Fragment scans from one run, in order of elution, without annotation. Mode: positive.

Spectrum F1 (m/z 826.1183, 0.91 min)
```
* '623.0307' '0.146'
* '622.0287' '1.000'
* '205.0967' '0.145'
* '189.0725' '0.039'
* '188.0702' '0.376'
* '146.0597' '0.026'
```

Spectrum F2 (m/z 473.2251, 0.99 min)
```
* '322.1403' '0.082'
* '315.1659' '0.034'
* '312.1546' '0.033'
* '294.1454' '0.128'
* '241.0757' '0.024'
* '232.1444' '0.022'
* '224.0733' '0.084'
* '223.0718' '1.000'
* '196.0804' '0.051'
* '195.0760' '0.548'
* '187.1041' '0.026'
* '167.0805' '0.030'
* '166.0481' '0.025'
* '122.0591' '0.039'
* '116.0698' '0.094'
* '110.0680' '0.021'
* '72.0804' '0.030'
```

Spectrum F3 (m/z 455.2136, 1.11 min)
```
* '322.1411' '0.065'
* '294.1461' '0.103'
* '232.1443' '0.043'
* '225.0737' '0.020'
* '224.0748' '0.116'
* '223.0709' '1.000'
* '213.0866' '0.024'
* '196.0771' '0.080'
* '195.0760' '0.598'
* '167.0845' '0.030'
* '166.0493' '0.034'
* '122.0599' '0.021'
* '116.0707' '0.082'
* '86.0976' '0.021'
```

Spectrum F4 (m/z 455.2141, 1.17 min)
```
* '322.1385' '0.055'
* '294.1440' '0.089'
* '232.1433' '0.029'
* '224.0747' '0.132'
* '223.0708' '1.000'
* '213.0860' '0.029'
* '196.0796' '0.091'
* '195.0762' '0.731'
* '167.0813' '0.021'
* '166.0489' '0.026'
* '161.0701' '0.027'
* '149.0699' '0.022'
* '122.0601' '0.028'
* '116.0701' '0.124'
```

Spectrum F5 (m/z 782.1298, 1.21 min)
```
* '622.0246' '0.138'
* '204.0818' '0.049'
* '161.1052' '0.159'
* '145.0837' '0.129'
* '144.0808' '1.000'
* '126.0524' '0.046'
```

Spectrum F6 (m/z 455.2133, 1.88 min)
```
* '322.1392' '0.059'
* '295.1467' '0.022'
* '294.1443' '0.122'
* '232.1426' '0.054'
* '224.0756' '0.139'
* '223.0703' '1.000'
* '213.0875' '0.024'
* '196.0779' '0.074'
* '195.0761' '0.724'
* '179.0814' '0.033'
* '167.0846' '0.024'
* '166.0502' '0.037'
* '161.0702' '0.027'
* '122.0598' '0.020'
* '120.0441' '0.031'
* '116.0701' '0.157'
```

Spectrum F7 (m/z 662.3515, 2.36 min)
```
* '622.0314' '0.188'
* '530.2797' '0.382'
* '529.2772' '1.000'
* '501.2785' '0.093'
* '472.2620' '0.124'
* '469.2395' '0.055'
* '431.2159' '0.208'
* '430.2095' '0.534'
* '430.1644' '0.045'
* '414.1846' '0.040'
* '413.2003' '0.061'
* '403.2183' '0.135'
* '402.2115' '0.653'
* '385.1874' '0.055'
* '384.2051' '0.078'
* '374.1906' '0.119'
* '373.1895' '0.371'
* '345.1922' '0.293'
* '305.1739' '0.040'
* '244.1287' '0.046'
* '231.1099' '0.238'
* '217.1156' '0.040'
* '215.1355' '0.066'
* '187.1026' '0.049'
* '147.0746' '0.040'
* '138.0537' '0.096'
* '126.0554' '0.049'
* '116.0684' '0.044'
```

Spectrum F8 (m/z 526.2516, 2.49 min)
```
* '393.1770' '0.147'
* '366.1859' '0.068'
* '365.1816' '0.353'
* '347.1730' '0.074'
* '296.1138' '0.042'
* '295.1107' '0.189'
* '294.1079' '1.000'
* '284.1229' '0.042'
* '276.1011' '0.047'
* '267.1151' '0.034'
* '266.1145' '0.396'
* '248.1035' '0.055'
* '238.1075' '0.040'
* '237.0873' '0.206'
* '230.1257' '0.035'
* '215.1371' '0.055'
* '199.1052' '0.048'
* '189.0845' '0.054'
* '187.1051' '0.060'
* '177.0648' '0.035'
* '173.1275' '0.060'
* '156.0778' '0.043'
* '143.0807' '0.041'
* '136.0764' '0.068'
* '132.0655' '0.038'
* '120.0419' '0.037'
* '116.0709' '0.109'
* '86.0976' '0.037'
```

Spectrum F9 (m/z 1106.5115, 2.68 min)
```
* '1106.5118' '1.000'
* '1088.5133' '0.027'
* '1032.4902' '0.024'
* '1031.4757' '0.030'
* '863.4208' '0.055'
* '836.3608' '0.037'
* '835.3501' '0.028'
* '808.4200' '0.021'
* '807.4062' '0.070'
* '806.4053' '0.179'
* '709.3605' '0.034'
* '666.2908' '0.020'
* '665.2967' '0.037'
* '568.2300' '0.017'
* '550.2234' '0.029'
* '541.2982' '0.021'
* '540.2847' '0.095'
* '539.2820' '0.174'
* '442.2322' '0.015'
* '380.1427' '0.017'
* '366.1407' '0.036'
* '270.1110' '0.031'
* '268.1349' '0.024'
* '205.0878' '0.015'
* '204.0843' '0.049'
* '186.0770' '0.031'
* '168.0660' '0.028'
* '138.0541' '0.022'
```

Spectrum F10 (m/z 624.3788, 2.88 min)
```
* '622.0280' '1.000'
* '558.0150' '0.030'
* '540.0052' '0.120'
* '477.9879' '0.046'
* '475.9922' '0.024'
* '398.2105' '0.035'
* '397.2073' '0.155'
* '393.9686' '0.022'
* '300.1548' '0.098'
* '203.1018' '0.036'
* '195.1120' '0.024'
```

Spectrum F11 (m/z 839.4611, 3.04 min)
```
* '839.4578' '1.000'
* '725.4077' '0.200'
* '724.3965' '0.573'
* '638.3610' '0.246'
* '637.3647' '0.685'
* '609.3725' '0.184'
* '585.3024' '0.163'
* '584.3026' '0.320'
* '539.3019' '0.177'
* '538.2966' '0.550'
* '528.2798' '0.176'
* '527.2814' '0.277'
* '520.2859' '0.154'
* '510.3055' '0.291'
* '481.2736' '0.216'
* '469.2395' '0.199'
* '451.2319' '0.144'
* '415.1939' '0.149'
* '382.2082' '0.550'
* '354.2144' '0.221'
* '325.1859' '0.230'
* '283.1378' '0.154'
* '226.1197' '0.275'
* '189.0853' '0.171'
* '187.1074' '0.299'
* '173.0920' '0.374'
* '155.0799' '0.156'
* '147.0781' '0.160'
```

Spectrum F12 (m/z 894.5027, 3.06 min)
```
* '894.5026' '0.386'
* '724.3973' '0.052'
* '721.4067' '0.033'
* '720.4000' '0.054'
* '627.3390' '0.042'
* '626.3312' '0.239'
* '625.3286' '0.669'
* '608.3038' '0.036'
* '528.2807' '0.025'
* '496.2922' '0.021'
* '495.2906' '0.077'
* '451.2284' '0.055'
* '402.2240' '0.032'
* '401.2212' '0.220'
* '400.2190' '1.000'
* '382.2070' '0.031'
* '380.1884' '0.028'
* '367.2341' '0.023'
* '325.1878' '0.022'
* '283.1390' '0.021'
* '270.1828' '0.034'
* '246.1483' '0.021'
* '227.1204' '0.029'
* '226.1178' '0.258'
* '198.1238' '0.050'
* '173.0923' '0.030'
* '171.1116' '0.044'
* '115.0861' '0.023'
```

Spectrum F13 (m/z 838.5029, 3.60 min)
```
* '838.5013' '0.564'
* '623.3969' '0.413'
* '622.3916' '1.000'
* '594.3982' '0.151'
* '571.3078' '0.099'
* '523.3251' '0.195'
* '510.3140' '0.087'
* '509.3080' '0.318'
* '471.2669' '0.187'
* '470.2592' '0.710'
* '423.2957' '0.081'
* '410.2434' '0.173'
* '369.2487' '0.201'
* '367.2336' '0.122'
* '353.2194' '0.147'
* '341.2527' '0.120'
* '339.2399' '0.084'
* '310.2116' '0.092'
* '257.1671' '0.089'
* '256.1662' '0.443'
* '255.1534' '0.087'
* '254.1483' '0.441'
* '226.1546' '0.209'
* '218.1206' '0.114'
* '217.1179' '0.762'
* '189.0868' '0.164'
* '173.0932' '0.119'
* '155.0794' '0.198'
```

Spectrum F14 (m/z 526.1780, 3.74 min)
```
* '521.1783' '0.047'
* '512.2645' '0.024'
* '505.1644' '0.059'
* '504.1674' '0.218'
* '503.1620' '1.000'
* '487.1521' '0.050'
* '486.1535' '0.127'
* '485.1510' '0.534'
* '467.1418' '0.032'
* '443.1461' '0.028'
* '423.2137' '0.031'
* '405.1961' '0.056'
* '387.1851' '0.138'
* '369.1758' '0.055'
* '331.2313' '0.021'
* '214.9501' '0.023'
* '196.9445' '0.024'
* '120.0792' '0.038'
* '86.0964' '0.028'
```

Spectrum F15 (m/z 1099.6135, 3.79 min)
```
* '1099.6118' '0.455'
* '955.5396' '0.044'
* '954.5471' '0.046'
* '953.5417' '0.161'
* '839.4783' '0.044'
* '838.4830' '0.135'
* '837.4868' '0.321'
* '687.3881' '0.136'
* '686.3867' '0.397'
* '659.3943' '0.038'
* '658.3943' '0.067'
* '573.3053' '0.086'
* '528.3234' '0.058'
* '527.3192' '0.136'
* '523.3248' '0.051'
* '425.2581' '0.053'
* '424.2575' '0.251'
* '415.2357' '0.176'
* '414.2332' '1.000'
* '396.2615' '0.075'
* '328.1993' '0.041'
* '311.1716' '0.209'
* '283.1762' '0.045'
* '268.1689' '0.070'
* '260.1631' '0.044'
* '189.0864' '0.104'
* '173.0902' '0.077'
* '155.0820' '0.044'
```

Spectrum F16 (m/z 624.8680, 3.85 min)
```
* '623.0314' '0.164'
* '622.0286' '1.000'
* '558.0179' '0.033'
* '540.0063' '0.109'
* '477.9877' '0.036'
* '475.9961' '0.025'
* '393.9698' '0.022'
```

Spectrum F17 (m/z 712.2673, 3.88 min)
```
* '712.2658' '1.000'
* '696.3052' '0.017'
* '570.2264' '0.013'
* '569.2292' '0.020'
* '568.2245' '0.070'
* '554.2493' '0.014'
* '553.2166' '0.015'
* '552.2166' '0.055'
* '551.2202' '0.136'
* '550.2147' '0.555'
* '536.2552' '0.011'
* '535.2535' '0.021'
* '534.2462' '0.043'
* '532.2056' '0.025'
* '498.2313' '0.012'
* '429.2351' '0.014'
* '409.2330' '0.021'
* '201.1236' '0.019'
* '173.1276' '0.023'
* '148.0019' '0.017'
* '86.0964' '0.013'
```

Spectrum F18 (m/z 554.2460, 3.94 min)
```
* '554.2444' '0.452'
* '552.2288' '1.000'
* '551.3264' '0.027'
* '537.2371' '0.040'
* '536.2318' '0.135'
* '535.2251' '0.199'
* '534.2210' '0.743'
* '519.2328' '0.026'
* '518.2280' '0.075'
* '517.2145' '0.103'
* '516.2052' '0.320'
* '502.2007' '0.028'
* '500.2132' '0.048'
* '499.2104' '0.056'
* '498.1958' '0.203'
* '462.1858' '0.026'
* '429.2582' '0.071'
* '427.2472' '0.039'
* '411.2539' '0.056'
* '392.2484' '0.026'
* '229.1532' '0.029'
* '213.1634' '0.029'
* '165.0935' '0.029'
* '148.0037' '0.065'
* '136.0732' '0.035'
* '120.0804' '0.031'
```

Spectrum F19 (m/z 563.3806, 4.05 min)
```
* '563.3781' '0.892'
* '561.3349' '0.057'
* '561.2667' '0.743'
* '560.2632' '1.000'
* '554.2462' '0.146'
* '537.2378' '0.041'
* '536.2368' '0.093'
* '358.1522' '0.046'
* '337.2522' '0.042'
* '175.1224' '0.051'
* '173.0922' '0.045'
* '158.0980' '0.044'
* '148.0036' '0.065'
* '126.0212' '0.065'
```

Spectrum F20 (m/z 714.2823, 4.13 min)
```
* '714.2831' '1.000'
* '700.3185' '0.006'
* '699.3160' '0.012'
* '698.3174' '0.055'
* '573.3049' '0.010'
* '554.2340' '0.010'
* '553.2350' '0.014'
* '552.2309' '0.071'
* '537.2679' '0.014'
* '536.2631' '0.043'
* '534.2198' '0.011'
* '478.2618' '0.005'
* '411.2487' '0.013'
* '326.2106' '0.006'
* '204.0851' '0.006'
```

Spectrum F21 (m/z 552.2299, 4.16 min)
```
* '552.2307' '1.000'
* '549.3282' '0.025'
* '537.2792' '0.026'
* '536.2673' '0.079'
* '536.1808' '0.018'
* '535.2325' '0.045'
* '534.2218' '0.127'
* '518.2537' '0.062'
* '501.2577' '0.027'
* '500.2434' '0.050'
* '482.2263' '0.032'
* '478.2656' '0.034'
* '429.2570' '0.034'
* '427.2438' '0.021'
* '412.2534' '0.026'
* '411.2462' '0.037'
* '393.2447' '0.029'
* '335.2366' '0.022'
* '253.1938' '0.038'
* '148.0026' '0.075'
* '126.0194' '0.027'
```

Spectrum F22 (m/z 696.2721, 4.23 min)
```
* '696.2719' '1.000'
* '681.3091' '0.009'
* '680.3073' '0.016'
* '576.2205' '0.007'
* '555.2939' '0.006'
* '536.2249' '0.014'
* '535.2223' '0.043'
* '534.2198' '0.165'
* '520.2681' '0.014'
* '519.2607' '0.017'
* '518.2549' '0.050'
* '516.2043' '0.014'
* '502.2605' '0.007'
* '500.2408' '0.013'
* '480.2791' '0.005'
* '478.2572' '0.006'
* '462.2619' '0.015'
* '148.0039' '0.011'
```

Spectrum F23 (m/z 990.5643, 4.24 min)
```
* '990.5618' '0.236'
* '696.2747' '0.180'
* '589.3876' '0.104'
* '588.3774' '0.253'
* '566.2625' '0.268'
* '560.3765' '0.082'
* '518.2584' '0.080'
* '497.2766' '0.165'
* '496.2735' '0.726'
* '489.3105' '0.175'
* '480.2615' '0.093'
* '479.2678' '0.314'
* '478.2614' '1.000'
* '475.2960' '0.113'
* '460.2492' '0.094'
* '425.3116' '0.318'
* '404.2007' '0.271'
* '403.1965' '0.844'
* '385.1873' '0.111'
* '376.2255' '0.091'
* '353.2493' '0.164'
* '326.2457' '0.388'
* '306.1432' '0.092'
* '284.1370' '0.275'
* '256.1440' '0.139'
* '227.1746' '0.157'
* '199.1803' '0.099'
* '189.0889' '0.075'
```

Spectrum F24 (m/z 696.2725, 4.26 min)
```
* '696.2715' '1.000'
* '681.3158' '0.014'
* '680.3051' '0.025'
* '680.1711' '0.006'
* '658.2021' '0.006'
* '640.1876' '0.016'
* '594.2507' '0.006'
* '576.2325' '0.017'
* '538.2758' '0.013'
* '538.2211' '0.007'
* '537.2177' '0.009'
* '536.2181' '0.023'
* '535.2251' '0.081'
* '534.2216' '0.224'
* '520.2623' '0.021'
* '519.2495' '0.014'
* '518.2559' '0.061'
* '517.2159' '0.006'
* '516.2039' '0.011'
* '502.2451' '0.007'
* '500.2455' '0.018'
* '498.2921' '0.007'
* '484.2467' '0.022'
* '463.2675' '0.007'
* '462.2627' '0.025'
* '337.2522' '0.011'
* '148.0040' '0.038'
```

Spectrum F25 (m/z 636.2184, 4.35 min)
```
* '634.3701' '0.054'
* '556.2676' '0.151'
* '554.2385' '0.163'
* '552.2329' '0.134'
* '542.2490' '0.053'
* '541.2558' '0.074'
* '539.2519' '0.317'
* '538.2496' '1.000'
* '537.2463' '0.087'
* '536.2267' '0.120'
* '526.2529' '0.131'
* '522.2452' '0.084'
* '521.2460' '0.269'
* '520.2386' '0.631'
* '504.2805' '0.198'
* '502.2273' '0.353'
* '464.2888' '0.085'
* '165.0925' '0.069'
* '140.0710' '0.057'
```

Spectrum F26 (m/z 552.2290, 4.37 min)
```
* '552.2302' '1.000'
* '549.3361' '0.010'
* '535.2286' '0.007'
* '534.2141' '0.016'
* '516.2086' '0.006'
* '411.2550' '0.008'
```

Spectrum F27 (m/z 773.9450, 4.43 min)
```
* '516.2984' '0.038'
* '499.2915' '0.041'
* '498.2880' '0.123'
* '482.2782' '0.027'
* '481.2814' '0.085'
* '480.2779' '0.274'
* '464.2692' '0.094'
* '463.2702' '0.318'
* '462.2673' '1.000'
* '338.2559' '0.066'
* '337.2526' '0.259'
* '319.2424' '0.067'
* '227.1426' '0.035'
* '208.0638' '0.030'
* '126.0219' '0.038'
```

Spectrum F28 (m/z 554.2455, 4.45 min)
```
* '554.2457' '1.000'
* '538.2372' '0.011'
* '537.2413' '0.035'
* '536.2365' '0.108'
* '519.2296' '0.005'
* '518.2247' '0.031'
* '500.2159' '0.018'
```

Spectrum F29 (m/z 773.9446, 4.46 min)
```
* '516.2969' '0.032'
* '499.2903' '0.034'
* '498.2886' '0.130'
* '482.2813' '0.026'
* '481.2811' '0.080'
* '480.2784' '0.262'
* '464.2691' '0.094'
* '463.2715' '0.286'
* '462.2672' '1.000'
* '338.2567' '0.065'
* '337.2528' '0.251'
* '319.2427' '0.060'
* '227.1426' '0.038'
* '209.1320' '0.023'
* '126.0211' '0.038'
```

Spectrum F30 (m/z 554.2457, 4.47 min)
```
* '554.2458' '1.000'
* '538.2393' '0.007'
* '537.2396' '0.036'
* '536.2355' '0.131'
* '519.2271' '0.007'
* '518.2272' '0.038'
* '502.2599' '0.007'
* '501.2195' '0.007'
* '500.2162' '0.025'
* '484.2533' '0.006'
* '148.0033' '0.006'
```

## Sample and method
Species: Acinonyx jubatus
Instrument: maXis
Treatment: pre-transition diet
Material: feces
Health: healthy
Study: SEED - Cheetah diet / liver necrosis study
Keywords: cheetah, liver, diet, food, fecal
